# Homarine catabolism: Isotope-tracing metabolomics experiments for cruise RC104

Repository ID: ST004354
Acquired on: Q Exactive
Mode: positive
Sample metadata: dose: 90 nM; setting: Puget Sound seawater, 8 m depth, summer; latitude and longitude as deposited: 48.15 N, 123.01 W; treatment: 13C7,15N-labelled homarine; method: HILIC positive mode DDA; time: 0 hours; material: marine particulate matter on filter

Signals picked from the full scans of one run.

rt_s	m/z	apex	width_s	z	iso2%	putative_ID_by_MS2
477	86.0970	9.9e4	15	-	-
477	105.0743	5.9e4	193	-	-
477	61.0404	5.4e4	27	-	-
479	183.0764	1.0e5	16	-	-
479	155.0538	1.0e5	14	-	-
479	151.0351	9.2e4	29	-	-
479	88.0762	7.8e4	85	-	-	C4H10NO+
480	94.5461	5.3e4	12	-	-
481	133.0719	1.1e5	18	-	-
481	128.0706	9.5e4	21	-	-
482	146.0810	1.3e5	19	-	-
482	150.0582	7.5e4	18	-	-
482	111.0443	6.7e4	17	-	-
484	166.1073	5.6e4	21	-	-
485	100.0761	1.5e5	239	1	-
486	198.0760	1.3e6	18	1	1
486	181.0307	8.4e4	33	-	-
488	163.1327	1.3e5	43	-	-
488	137.0457	5.8e4	19	-	-
489	82.0143	5.7e4	33	-	-
492	218.1385	6.8e4	21	1	-	C10H20NO4+
496	160.0967	5.1e5	18	1	-
499	118.0654	5.1e5	21	-	-
504	94.0655	7.4e4	25	1	-
505	138.0548	1.2e7	17	1	-
505	120.9723	5.9e4	103	1	-
506	190.1073	2.3e5	152	-	-	C8H16NO4+
506	82.0143	6.3e4	20	-	-
509	176.1280	5.1e4	20	-	-
510	347.1445	1.2e5	20	1	-	C14H23N2O8+
510	301.1391	6.7e4	20	-	-	C13H21N2O6+
512	174.1124	1.9e5	26	1	-
512	122.0064	1.3e5	79	-	-
512	189.1596	7.8e4	28	-	-
516	181.0307	1.7e5	38	-	-
516	373.2330	9.5e4	45	1	-	C18H33N2O6+
516	183.0284	5.3e4	38	-	-
516	312.9999	5.2e4	30	-	-
517	175.1076	5.6e5	22	1	-	C7H15N2O3+
517	158.0811	1.5e5	19	1	-	C7H12NO3+
517	82.0143	8.2e4	12	-	-
519	112.0508	1.1e5	18	-	-
519	244.0926	6.4e4	15	1	-
519	197.0083	5.5e4	51	-	-
520	143.0814	8.1e6	18	1	-
520	178.1072	2.3e6	22	1	1	C7H16NO4+
522	139.0501	4.4e5	19	1	-
522	97.0764	4.0e5	18	1	-
522	144.0784	6.4e4	6	-	-
527	162.1124	2.3e6	18	1	1	C7H16NO3+
527	158.1539	1.7e5	37	-	-
527	176.0917	9.2e4	17	-	-
527	471.3539	7.3e4	22	1	-
530	194.0845	1.0e5	76	-	-
531	152.0566	1.6e6	22	1	-	C5H6N5O+
533	148.0967	1.4e6	30	1	1	C6H14NO3+
533	225.9823	2.2e5	51	1	-
533	168.0688	1.6e5	19	1	-
534	236.1490	7.6e5	18	1	1
534	146.1174	4.4e5	18	1	-
534	227.9802	2.4e5	51	1	-
538	121.0319	4.5e6	15	1	4	C4H9O2S+
538	186.9537	5.2e4	51	1	-
539	165.0579	1.9e5	16	-	-
542	189.1233	3.1e5	19	1	-	C8H17N2O3+
543	180.1018	1.6e5	16	1	-	C10H14NO2+
543	129.1023	1.4e5	18	1	-	C6H13N2O+
543	130.0499	7.0e4	19	-	-
545	118.0864	1.7e6	5	1	-
545	160.0967	1.4e6	19	1	1
545	138.0549	3.6e5	5	-	-
545	166.0861	1.3e5	16	1	-
545	76.0763	5.3e4	5	-	-
550	82.0143	9.2e4	33	-	-
550	228.1342	6.2e4	15	1	-
552	130.0863	5.5e4	22	-	-	Pipecolic acid, C6H11NO2 [M+H]+
557	100.0247	6.2e4	58	-	-
560	146.0811	2.2e5	20	1	-	C6H12NO3+
560	180.0443	8.5e4	89	1	-
560	161.0920	7.6e4	28	-	-
561	155.0813	4.6e6	17	1	-	C7H11N2O2+
563	141.0508	9.0e5	106	1	-
564	82.0143	1.0e5	12	-	-
566	142.0516	1.1e5	98	-	-
567	139.0178	6.2e5	130	-	-
567	143.0484	1.2e5	101	-	-
568	146.1174	4.2e5	17	1	-	C7H16NO2+
568	158.1175	1.6e5	19	1	-	C8H16NO2+
570	106.0865	1.1e6	20	1	-	C4H11NO2 [M+H]+
570	124.0412	5.3e5	117	1	4
571	100.0247	7.5e4	38	-	-
573	116.0707	5.9e6	17	1	-
573	70.0658	4.2e5	17	1	-
573	117.0741	3.1e5	15	1	-
573	88.0762	1.6e5	43	1	-
581	198.0889	8.4e4	18	-	-
581	143.0675	5.3e4	15	-	-
584	152.0705	1.7e5	18	1	-
585	144.1018	1.2e6	17	1	-
587	134.0811	4.4e5	53	-	-	C5H12NO3+
588	246.0970	7.2e4	46	1	-
588	182.0940	5.4e4	18	-	-
591	118.0864	7.0e5	6	-	-
591	142.0862	2.3e5	17	1	-
591	138.0548	1.6e5	6	-	-
595	245.1857	9.5e4	22	1	-	C12H25N2O3+
596	132.1019	2.0e7	18	1	-
596	133.1052	1.3e6	16	1	1
596	143.0814	9.3e5	20	1	-
596	166.0861	1.5e5	16	1	-
596	260.1490	9.5e4	38	1	-	C12H22NO5+
596	757.0162	5.9e4	38	-	-
598	173.0920	1.0e5	15	-	-
598	82.0143	8.8e4	37	-	-
598	176.0916	6.2e4	24	-	-
599	145.0607	1.2e5	25	-	-
602	160.0967	7.3e5	16	1	-	C7H14NO3+
602	148.0425	1.3e5	17	-	-
603	755.0189	5.6e4	30	-	-
603	759.0130	5.1e4	40	-	-
608	137.0512	3.5e5	9	-	-
608	134.6421	8.4e4	6	-	-
609	301.9865	1.3e5	5	-	-
611	135.0176	7.0e4	5	-	-
612	179.0735	8.0e4	16	-	-
612	134.9654	5.4e4	11	-	-
613	182.0811	1.7e5	29	-	-
614	135.0473	8.9e7	16	1	5
614	162.1123	2.1e6	23	1	-	C7H16NO3+
614	136.0467	7.5e5	16	-	-
614	63.0270	2.1e5	16	-	-
614	134.6431	5.5e4	13	-	-
614	135.4533	5.3e4	10	-	-
615	160.1331	7.8e4	16	-	-
617	60.0644	8.9e4	33	-	-
618	146.1174	2.0e6	16	1	-	C7H16NO2+
618	135.0186	5.8e4	18	-	-
621	130.0629	9.9e4	12	-	-
621	871.0770	5.8e4	42	-	-
622	129.0658	1.2e7	17	1	-	C5H9N2O2+
622	100.0396	1.2e5	17	-	-
622	213.0983	8.7e4	51	-	-
622	497.0592	6.8e4	44	-	-
623	236.1490	2.3e6	18	1	1	C10H22NO5+
623	161.0919	2.8e5	27	1	-
623	874.0728	1.0e5	32	-	-
623	144.0654	9.5e4	30	-	-
623	872.0757	8.9e4	37	-	-
623	501.0534	7.0e4	39	-	-
624	393.0499	1.0e5	46	-	-
624	301.9883	7.0e4	15	-	-
626	717.0601	1.5e6	57	-	-
626	607.0596	9.9e4	27	-	-
626	60.0451	7.5e4	89	-	-
627	713.0660	3.3e6	56	1	81
627	551.0612	2.1e5	39	-	-
627	555.0552	1.9e5	37	1	-
627	285.0466	1.3e5	50	-	-
628	187.1076	1.1e6	18	1	-
628	177.0434	3.6e5	45	-	-
628	554.0567	2.6e5	37	-	-
628	84.0642	1.8e5	65	-	-
628	342.0439	1.7e5	47	-	-
628	181.0374	1.2e5	43	-	-
628	391.0529	1.0e5	43	-	-
628	605.0623	7.5e4	35	-	-
630	711.0690	2.9e6	55	1	-
630	709.0721	1.4e6	55	1	-
630	719.0572	6.2e5	59	1	-
630	179.0404	3.5e5	46	-	-
630	707.0751	3.1e5	56	-	-
630	553.0583	3.1e5	41	-	-
630	716.0603	2.2e5	47	-	-
630	606.0613	9.4e4	23	-	-
631	446.0532	2.0e5	38	1	60
631	444.0562	1.7e5	39	1	-
631	718.0568	1.0e5	47	-	-
631	873.0743	9.1e4	43	-	-
631	395.0471	5.3e4	46	-	-
632	552.0597	3.2e5	42	-	-
632	287.0437	8.7e4	51	-	-
632	875.0713	8.4e4	32	1	49
632	450.0473	5.3e4	37	-	-
633	336.0527	2.4e5	51	-	-
633	721.0544	2.1e5	56	-	-
633	499.0562	9.8e4	40	-	-
635	550.0626	1.2e5	41	-	-
635	207.9833	1.0e5	76	-	-
635	219.9599	9.1e4	63	-	-
635	339.0481	6.9e4	35	-	-
636	338.0497	5.3e5	47	-	-
636	272.1336	1.9e5	17	-	-
636	442.0592	6.1e4	37	-	-
636	418.5529	5.7e4	35	-	-
637	195.0763	2.3e5	16	1	-
637	255.1071	5.6e4	14	-	-	C9H19O8+
639	340.0469	4.2e5	50	-	-
639	283.0496	7.6e4	50	-	-
643	111.0919	2.5e5	75	1	-	C6H11N2+
643	181.9862	1.1e5	77	1	-
643	170.0095	5.5e4	68	1	69
644	198.0039	1.3e5	82	1	-
644	166.9567	1.2e5	76	1	-
645	196.0067	5.9e5	80	-	-
647	90.0554	7.0e4	24	-	-
647	217.9628	6.3e4	58	-	-
648	122.0965	5.5e5	6	-	-
650	172.9907	1.2e5	58	1	24
650	164.9597	1.1e5	74	-	-
651	85.0765	1.9e5	118	-	-
651	289.1390	1.0e5	16	1	-
651	156.0323	9.3e4	53	-	-
652	205.9862	1.1e5	66	-	-
654	176.1280	8.9e5	16	1	-	C8H18NO3+
654	194.0096	7.6e5	81	1	-
654	183.9833	1.1e5	66	-	-
654	204.1229	5.9e4	32	-	-	C9H18NO4+
656	190.1072	2.3e5	33	1	-	C8H16NO4+
656	164.0916	8.4e4	23	-	-
659	159.0763	1.4e6	16	1	1
659	192.1229	1.9e5	17	1	-
659	247.0575	1.4e5	33	-	-
663	174.0872	5.8e4	18	-	-
664	152.9830	3.1e5	84	1	-
664	162.0760	2.6e5	35	1	-
664	300.1312	1.5e5	19	2	-
664	347.1444	9.5e4	25	-	-
664	115.9576	8.3e4	49	-	-
666	252.1439	4.9e6	17	1	1	C10H22NO6+
666	170.9935	1.8e5	61	-	-
666	169.0931	7.9e4	33	-	-
669	154.9801	2.3e5	87	-	-
669	176.0916	2.1e5	32	1	-	C7H14NO4+
669	174.9945	6.6e4	53	-	-
669	170.9576	5.8e4	62	-	-
670	156.9839	4.0e5	66	1	32
670	168.9605	8.2e4	63	-	-
673	198.0104	5.7e5	60	-	-
673	200.0074	1.8e5	60	1	9
673	209.9871	1.2e5	63	1	72
673	287.9320	6.8e4	50	1	-
673	291.9263	6.4e4	45	1	37
673	217.1181	5.9e4	16	-	-
675	82.0143	1.1e5	7	-	-
676	159.0169	1.7e5	53	1	41
677	179.0735	2.6e6	17	1	4	C7H14O3S [M+H]+
677	117.0548	1.7e5	17	-	-
677	183.0362	8.3e4	47	-	-
679	141.0063	4.8e5	44	1	37
680	245.1130	1.6e6	19	1	1
680	74.0970	1.6e6	935	1	-
680	193.0528	1.2e5	20	1	-	C7H13O4S+
680	289.9292	9.7e4	48	-	-
682	182.0328	1.4e6	58	1	46
682	186.0275	7.4e4	47	-	-
683	120.0657	8.9e4	28	-	-
683	142.0072	6.9e4	31	-	-
684	145.1334	1.8e5	20	-	-
684	198.9969	1.1e5	11	1	57
685	90.0918	2.1e6	28	1	-
685	115.1232	7.0e4	382	-	-
687	132.0767	1.4e6	14	1	-
687	258.1099	1.2e6	16	1	1	C8H21NO6P+
688	90.0554	3.7e5	17	1	-
688	206.1022	5.5e4	27	-	-	C8H16NO5+
689	159.0763	1.2e6	16	1	1	5-hydroxyectoine, C6H10N2O3 [M+H]+
689	166.0460	6.3e5	24	-	-
689	225.0205	1.3e5	179	-	-
689	314.9974	6.9e4	179	-	-
689	230.0443	5.3e4	13	-	-
691	126.0220	4.0e5	16	1	4
691	148.0425	1.5e5	13	-	-	C5H10NO2S+
691	199.0413	1.2e5	179	-	-
691	240.0220	5.9e4	63	-	-
692	181.0307	8.4e5	178	-	-
692	124.0436	4.7e5	189	1	-
692	182.0328	2.2e5	16	-	-
692	130.0471	1.2e5	17	-	-
692	124.0376	8.5e4	184	-	-
693	164.0667	6.7e6	190	-	-
693	166.0643	1.0e6	189	1	-
693	209.0477	5.2e5	23	-	-
693	104.1073	3.0e5	24	1	-
693	269.0102	8.7e4	178	-	-
693	202.1072	6.1e4	20	-	-	C9H16NO4+
695	204.1229	6.3e4	15	-	-
695	73.5324	5.7e4	74	-	-
695	140.0042	5.0e4	178	-	-
696	312.9999	2.4e5	178	1	-
696	239.0211	1.3e5	177	-	-
697	165.0676	8.7e5	189	1	7
697	126.0413	7.1e4	184	-	-
699	165.0700	4.4e5	187	1	-
699	333.1288	4.0e5	19	1	-
699	183.0283	2.3e5	176	-	-
699	166.0709	7.1e4	156	-	-
701	241.0187	6.0e4	176	-	-
703	147.0763	8.8e5	19	1	-	Glutamine, C5H10N2O3 [M+H]+
704	130.0499	5.7e5	18	1	-
704	84.0449	9.9e4	19	-	-
711	132.1019	6.9e4	17	-	-
713	166.0460	7.2e5	38	1	-
713	146.0923	7.0e4	17	-	-
717	84.0118	5.8e4	186	-	-
718	360.1496	9.0e4	20	1	-
721	90.0554	1.5e5	15	1	-
726	104.0709	5.8e5	25	1	-	C4H10NO2+
727	86.0606	7.4e4	21	-	-
727	87.0446	5.2e4	14	-	-
731	168.0436	1.1e5	196	1	-
732	216.0630	8.3e4	18	-	-
734	106.0502	1.4e5	20	-	-
734	175.0712	9.8e4	20	1	-
735	148.0603	2.7e6	22	1	1	glutamic acid, C5H9NO4 [M+H]+
735	130.0499	5.8e5	21	1	-
735	102.0553	1.2e5	21	1	-
735	76.0399	1.0e5	18	-	-
735	252.0827	8.8e4	21	1	18
735	153.0771	5.2e4	21	-	-
735	149.0574	5.1e4	22	-	-
737	84.0449	3.5e5	21	1	-
737	211.0563	8.8e4	21	1	14
749	159.0764	6.3e4	17	-	-
751	176.1029	9.7e4	15	-	-	Citrulline, C6H13N3O3 [M+H]+
752	82.5376	8.4e4	50	-	-
753	87.0922	1.2e5	78	-	-
759	184.0732	6.0e5	28	1	-	C5H15NO4P [M]+
763	166.0460	7.1e5	42	-	-
769	134.0447	8.8e4	26	-	-
770	82.0143	3.2e5	187	-	-
785	135.0474	3.8e5	6	-	-
785	118.0864	1.3e5	6	-	-
785	132.1019	7.8e4	6	-	-
804	102.0342	1.5e5	210	-	-
805	199.0059	5.5e4	179	-	-
806	62.0608	1.8e5	200	-	-
807	166.0460	7.1e5	43	-	-
809	122.0064	1.7e5	179	-	-
815	197.0083	3.6e5	180	-	-
816	237.9871	7.2e4	176	-	-
829	166.0460	7.0e5	43	1	-
829	155.9817	1.9e5	178	-	-
830	116.0021	8.7e4	185	-	-
832	195.9742	5.1e4	72	-	-
838	339.2639	5.9e4	185	-	-
844	231.9827	1.0e5	124	-	-
852	180.0443	3.3e5	193	-	-
855	259.1472	1.7e5	41	1	5
855	163.1328	1.6e5	336	-	-
855	95.0495	5.4e4	25	-	-
856	318.1118	8.9e4	183	-	-
863	224.9788	7.0e4	11	1	-
863	143.0107	5.3e4	191	-	-
874	135.0473	2.1e6	7	-	-
874	118.0864	4.6e5	6	-	-
874	132.1019	3.7e5	10	-	-
874	276.1955	3.3e5	645	1	-	C17H26NO2+
874	137.9830	2.1e5	24	-	-
874	204.9948	2.0e5	13	1	-
874	252.9767	1.8e5	23	-	-
874	60.0644	1.6e5	35	-	-
874	142.9384	1.3e5	8	-	-
874	252.1438	1.1e5	8	-	-
874	182.0329	8.0e4	6	-	-
874	204.0004	7.4e4	34	-	-
874	228.1956	6.3e4	617	-	-
874	235.9502	5.7e4	15	-	-
874	184.0731	5.1e4	27	-	-
876	94.5459	2.0e5	424	-	-
876	222.0082	6.6e4	35	1	-
876	367.9705	5.3e4	21	-	-
876	765.4937	5.3e4	12	-	-
877	133.0277	9.1e6	19	1	5
877	248.0214	5.0e6	19	1	10
877	363.0151	1.4e6	16	-	-
877	707.9968	6.1e5	13	1	25
877	366.9090	3.2e5	24	1	16
877	95.0442	2.4e5	409	-	-
877	822.9906	2.1e5	13	1	31
877	365.0110	1.8e5	16	-	-
877	114.5585	1.4e5	42	-	-
877	407.9355	1.1e5	20	-	-
877	575.9764	8.8e4	15	-	-
877	134.0247	6.9e4	17	-	-
877	262.0339	6.8e4	29	-	-
877	73.5323	6.7e4	68	-	-
877	460.9822	6.0e4	12	-	-
878	244.0234	2.4e6	35	1	13
878	94.0455	1.6e6	942	1	-
878	465.9254	1.3e6	20	1	29
878	230.9949	1.1e6	16	-	-
878	593.0028	1.1e6	13	1	21
878	391.9579	1.0e6	23	1	22
878	478.0091	9.6e5	15	1	15
878	260.0009	7.0e5	35	1	-
878	317.9907	5.6e5	24	1	20
878	580.9192	5.3e5	20	1	32
878	695.9131	4.1e5	17	1	39
878	481.9029	2.6e5	20	-	-
878	810.9069	2.0e5	17	1	45
